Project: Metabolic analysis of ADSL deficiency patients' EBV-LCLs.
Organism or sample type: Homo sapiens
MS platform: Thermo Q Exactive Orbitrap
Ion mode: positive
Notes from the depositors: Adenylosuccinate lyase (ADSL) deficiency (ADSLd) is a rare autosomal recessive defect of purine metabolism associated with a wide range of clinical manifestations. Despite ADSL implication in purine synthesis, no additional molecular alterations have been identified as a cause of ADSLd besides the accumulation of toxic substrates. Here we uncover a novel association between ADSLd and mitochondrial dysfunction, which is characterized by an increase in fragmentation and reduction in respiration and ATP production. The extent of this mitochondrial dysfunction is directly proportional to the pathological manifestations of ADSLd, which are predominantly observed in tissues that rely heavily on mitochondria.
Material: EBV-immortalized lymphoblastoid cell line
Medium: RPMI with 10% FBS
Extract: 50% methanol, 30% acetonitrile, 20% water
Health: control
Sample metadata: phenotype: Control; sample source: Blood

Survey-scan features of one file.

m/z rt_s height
89.060 1272 8.5e4
380.337 1273 2.0e5
265.143 1273 1.1e5
310.235 1273 8.6e4
330.218 1273 8.5e4
394.353 1275 5.5e5
452.395 1275 3.2e5
408.368 1275 3.2e5
174.992 1275 1.7e5
286.201 1275 1.4e5
267.159 1275 1.3e5
233.154 1275 1.1e5
709.934 1275 1.0e5
211.133 1275 1.0e5
223.169 1275 9.1e4
98.984 1276 5.4e5
197.117 1276 2.9e5
277.199 1276 2.6e5
288.253 1276 2.4e5
251.164 1276 1.9e5
177.055 1276 1.7e5
130.967 1276 1.1e5
239.164 1276 1.0e5
212.165 1276 9.0e4
240.159 1276 8.6e4
348.029 1277 1.8e5
237.196 1277 1.6e5
139.050 1277 1.5e5
235.169 1277 1.2e5
224.165 1277 1.1e5
249.149 1277 1.0e5
269.175 1277 9.3e4
350.326 1279 3.5e5
196.080 1279 1.5e5
336.311 1279 1.3e5
230.248 1279 1.2e5
237.148 1279 1.2e5
220.133 1279 8.7e4
254.175 1280 8.6e4
364.342 1281 2.4e5
254.139 1281 9.1e4
306.300 1282 1.3e5
290.186 1282 9.7e4
238.180 1282 8.9e4
279.159 1284 9.3e5
149.023 1284 5.8e5
301.141 1284 1.3e5
205.086 1285 1.3e5
226.905 1285 1.3e5
198.185 1286 1.6e5
208.170 1286 1.4e5
181.122 1288 1.6e5
139.050 1288 1.5e5
85.051 1288 1.4e5
112.120 1288 1.1e5
124.076 1289 1.0e5
155.070 1289 8.7e4
151.112 1290 9.1e4
200.201 1291 1.9e5
247.129 1291 8.6e4
220.170 1294 1.6e5
375.138 1294 9.6e4
247.180 1295 1.2e5
139.123 1295 1.1e5
202.180 1297 3.6e5
392.288 1297 8.9e4
98.984 1303 4.1e5
250.988 1304 2.1e5
181.170 1305 2.0e5
680.480 1305 9.7e4
155.054 1305 8.8e4
288.290 1311 1.2e5
195.186 1312 9.2e4
98.984 1318 4.3e5
151.033 1326 7.9e5
98.984 1340 3.9e5
98.984 1359 3.7e5
292.908 1361 8.6e4
98.984 1375 3.6e5
315.301 1388 9.2e4
98.984 1389 3.9e5
98.984 1396 3.4e5
214.253 1397 1.2e5
98.984 1402 3.4e5
229.272 1419 2.7e5
332.331 1419 1.2e5
139.050 1429 1.3e5
98.984 1430 3.0e5
212.085 1430 1.1e5
212.085 1442 1.1e5
98.984 1444 3.3e5
98.984 1466 3.1e5
98.984 1476 2.9e5
98.984 1481 3.0e5
329.013 1481 8.9e4
98.984 1491 2.9e5
